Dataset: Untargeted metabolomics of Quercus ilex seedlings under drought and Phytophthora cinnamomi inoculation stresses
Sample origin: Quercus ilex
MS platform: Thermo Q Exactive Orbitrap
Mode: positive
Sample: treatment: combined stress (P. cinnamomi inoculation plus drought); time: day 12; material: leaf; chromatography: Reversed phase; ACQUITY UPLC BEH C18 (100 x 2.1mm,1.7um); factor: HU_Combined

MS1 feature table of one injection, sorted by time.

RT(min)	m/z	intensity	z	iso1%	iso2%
3.60	134.9962	3.6e6	-	-	-
3.60	102.9700	1.5e6	-	-	-
3.61	213.0754	2.3e6	1	12	-
3.62	374.1439	2.0e6	1	17	-
3.64	325.1253	3.5e6	1	14	-
3.64	102.9700	1.6e6	-	-	-
3.65	563.1541	9.8e6	1	34	7
3.65	213.1119	4.3e6	1	12	-
3.65	581.1646	2.1e6	1	33	8
3.65	258.1696	1.6e6	1	12	-
3.67	357.2855	3.8e6	1	21	-
3.67	189.0519	3.6e6	1	10	-
3.67	167.0700	1.1e7	1	10	-
3.67	317.1015	1.4e6	1	17	-
3.69	102.9700	1.6e6	-	-	-
3.69	207.0625	3.0e6	1	9	-
3.71	209.1144	1.8e6	1	12	-
3.71	305.0652	1.6e6	1	17	-
3.71	595.1438	2.0e6	1	34	9
3.73	281.1469	3.9e6	1	12	-
3.73	259.1649	2.6e6	1	15	-
3.73	207.1013	2.3e6	1	13	-
3.73	265.1042	1.4e6	1	13	-
3.73	342.1754	1.4e6	1	14	-
3.74	347.1308	6.4e6	1	15	-
3.74	420.1647	2.5e6	1	36	7
3.75	227.0910	3.9e6	1	12	-
3.75	243.1700	3.0e6	-	-	-
3.75	265.1519	2.4e6	1	11	-
3.75	209.0806	4.3e6	1	11	-
3.75	425.1047	3.8e6	1	18	-
3.75	420.1495	3.2e6	1	19	-
3.76	107.0489	2.4e6	1	8	-
3.76	385.1123	1.9e6	1	18	-
3.76	221.0781	8.1e6	1	11	-
3.76	199.0963	5.0e6	1	10	-
3.76	244.1540	2.7e6	1	14	-
3.78	154.0860	3.7e6	1	9	-
3.78	294.1785	3.3e6	1	12	-
3.78	162.0547	2.9e6	-	-	-
3.78	272.1965	2.4e6	1	16	-
3.78	209.1534	1.3e7	1	13	-
3.78	137.0595	9.0e6	1	9	-
3.78	304.1387	6.7e6	1	14	-
3.78	326.1206	3.4e6	1	17	-
3.78	262.2009	1.5e6	1	14	-
3.79	303.1223	2.9e6	1	17	-
3.79	267.1563	2.4e6	1	17	-
3.79	134.9962	3.6e6	-	-	-
3.80	507.1102	7.9e6	1	23	5
3.80	123.0438	3.1e6	1	7	-
3.80	485.1282	2.1e6	1	23	-
3.80	502.1547	1.7e6	1	20	-
3.81	479.1728	4.1e6	1	21	6
3.81	391.1568	3.3e6	1	18	-
3.82	322.2008	1.6e6	1	18	-
3.82	217.0968	1.6e6	1	14	-
3.83	191.1427	1.9e6	1	14	-
3.83	463.1566	4.1e6	1	24	5
3.83	227.0910	3.0e6	1	11	-
3.83	213.1119	2.0e6	1	14	-
3.84	205.1221	7.3e6	1	13	-
3.84	179.0336	5.8e6	1	11	-
3.84	223.1325	2.9e6	1	13	-
3.84	263.1250	2.1e6	1	15	-
3.84	116.9857	1.0e7	-	-	-
3.85	243.1199	2.2e6	1	10	-
3.87	199.0574	6.3e6	1	8	-
3.87	167.0701	3.2e6	1	10	-
3.87	251.0886	2.8e6	1	10	-
3.87	229.1067	2.5e6	1	11	-
3.87	211.0963	2.1e6	1	11	-
3.87	427.1204	3.3e6	1	18	-
3.87	271.1172	2.2e6	1	15	-
3.87	455.1516	1.6e6	1	23	-
3.87	293.0991	1.5e6	1	15	-
3.88	438.1024	2.2e6	1	21	-
3.88	261.0866	2.9e6	1	13	-
3.88	449.1540	1.6e6	1	25	-
3.89	404.1334	2.6e6	1	33	-
3.89	317.1015	5.2e6	1	19	-
3.89	867.2117	5.2e6	1	50	14
3.89	406.1102	4.2e6	1	20	-
3.89	222.0757	3.8e6	1	11	-
3.89	493.1672	2.9e6	1	22	-
3.89	267.1563	2.8e6	1	14	-
3.90	432.1647	3.6e6	1	28	-
3.91	169.0466	1.9e6	-	-	-
3.91	135.1166	1.6e6	1	11	-
3.91	153.1271	3.2e6	-	-	-
3.92	156.1017	3.1e6	1	9	-
3.93	179.0336	5.2e6	1	9	-
3.94	418.1488	3.4e6	1	30	-
3.94	441.1360	2.4e6	1	19	-
3.94	181.0492	1.6e6	1	10	-
3.94	315.0706	4.7e6	1	15	-
3.94	153.0179	2.0e6	-	-	-
3.94	288.2165	1.5e6	1	18	-
3.95	169.0494	1.8e6	-	-	-
3.96	388.1593	1.5e6	1	18	-
3.97	467.1881	7.9e6	1	24	4
3.97	477.0996	2.3e6	1	22	-
3.97	462.2326	2.1e6	1	26	-
3.97	247.1325	1.5e6	1	18	-
3.97	131.0701	7.5e6	1	7	-
3.97	281.1468	2.7e6	1	14	-
3.97	177.0754	2.3e6	1	8	-
3.97	194.1021	2.2e6	-	-	-
3.97	259.1649	2.1e6	1	13	-
3.98	404.1334	4.9e6	1	23	4
3.99	441.0810	3.1e6	1	24	-
3.99	731.1598	5.2e6	1	40	11
4.00	344.1336	4.4e6	1	16	-
4.00	388.2113	4.2e6	1	25	-
4.00	438.1024	2.6e6	1	21	-
4.01	185.0809	1.6e6	1	9	-
4.02	581.1648	1.6e6	1	32	-
4.02	135.1166	1.3e7	1	11	-
4.02	107.0853	2.2e6	1	10	-
4.02	109.1010	2.1e6	1	8	-
4.02	305.1567	2.0e6	1	13	-
4.02	449.1547	2.0e6	1	24	-
4.03	281.0994	1.4e7	1	13	2
4.03	317.1016	3.9e6	1	19	-
4.03	259.1173	3.1e6	1	13	-
4.03	167.0702	1.8e6	1	10	-
4.03	231.1126	1.0e7	1	15	-
4.03	193.0831	2.2e6	1	11	-
4.04	479.1728	6.9e6	1	19	5
4.04	147.0438	2.6e6	1	9	-
4.04	349.0890	1.6e6	1	16	-
4.04	261.0867	4.1e6	1	15	-
4.04	188.0703	2.1e6	1	15	-
4.05	279.1371	2.7e6	1	13	-
4.06	134.9962	3.8e6	-	-	-
4.06	351.1545	4.6e6	1	18	-
4.07	439.1204	4.4e6	1	20	-
4.07	134.9962	3.9e6	-	-	-
4.07	307.0921	2.8e6	1	19	-
4.07	209.1144	2.4e6	1	10	-
4.07	204.1592	2.1e6	1	11	-
4.07	151.1115	1.9e6	1	11	-
4.07	434.1650	1.6e6	1	20	-
4.07	209.0807	1.5e6	1	14	-
4.08	116.9857	1.2e7	-	-	-
4.08	221.0780	1.4e6	-	-	-
4.09	293.0288	5.1e6	1	16	-
4.09	206.0784	1.7e6	-	-	-
4.09	166.0860	1.4e6	-	-	-
4.10	184.0965	3.9e6	1	11	-
4.10	225.1230	1.4e6	-	-	-
4.10	275.0910	6.6e6	1	17	-
4.10	438.1024	3.3e6	1	21	-
4.10	731.1597	1.7e6	1	39	12
4.12	349.0912	1.9e6	1	17	-
4.12	221.1169	1.6e6	1	14	-
4.12	279.1200	1.6e6	1	13	-
4.12	165.0908	7.0e6	1	10	-
4.12	223.0936	1.9e6	1	11	-
4.12	375.1256	1.6e6	1	18	-
4.14	319.1496	5.8e6	1	12	-
4.14	182.0809	4.9e6	1	11	-
4.14	501.1571	4.8e6	1	22	4
4.14	140.0704	3.8e6	1	8	-
4.14	347.1807	2.2e6	1	17	-
4.14	127.0751	2.0e6	-	-	-
4.14	284.1125	1.8e6	1	16	-
4.14	403.1570	1.3e7	1	17	3
4.14	398.2015	3.7e6	1	17	-
4.14	496.2017	2.0e6	1	23	-
4.15	156.1017	4.0e6	1	9	-
4.15	197.0807	1.1e7	1	10	-
4.15	219.0624	4.8e6	1	11	-
4.15	279.1370	3.9e6	1	11	5
4.16	325.1252	3.7e6	1	15	-
4.16	303.1433	1.5e6	1	16	-
4.17	314.1229	2.4e6	1	14	-
4.17	317.1203	1.1e7	1	13	2
4.17	312.1648	3.9e6	1	11	-
4.17	179.0700	1.8e6	1	10	-
4.18	147.0438	4.2e6	1	9	-
4.18	243.1224	2.5e6	1	13	-
4.18	311.0757	1.5e6	1	13	-
4.18	331.0841	1.4e6	1	17	-
4.19	265.1043	4.6e6	1	12	-
4.19	483.1465	3.6e6	1	25	-
4.19	419.1153	3.6e6	1	18	-
4.19	495.1465	2.0e6	1	26	-
4.20	289.0703	9.1e6	1	16	-
4.20	349.1253	6.0e6	1	17	-
4.20	385.2803	5.8e6	1	19	-
4.20	344.1699	4.1e6	1	17	-
4.20	213.1120	1.5e6	1	13	-
4.20	372.1436	4.1e6	1	25	-
4.20	601.1308	3.3e6	1	33	9
4.20	339.2750	1.8e6	1	18	-
4.20	389.1776	1.4e6	-	-	-
4.21	409.1601	1.4e7	1	21	3
4.21	427.1205	1.4e6	1	20	-
4.21	405.1363	3.8e6	1	16	-
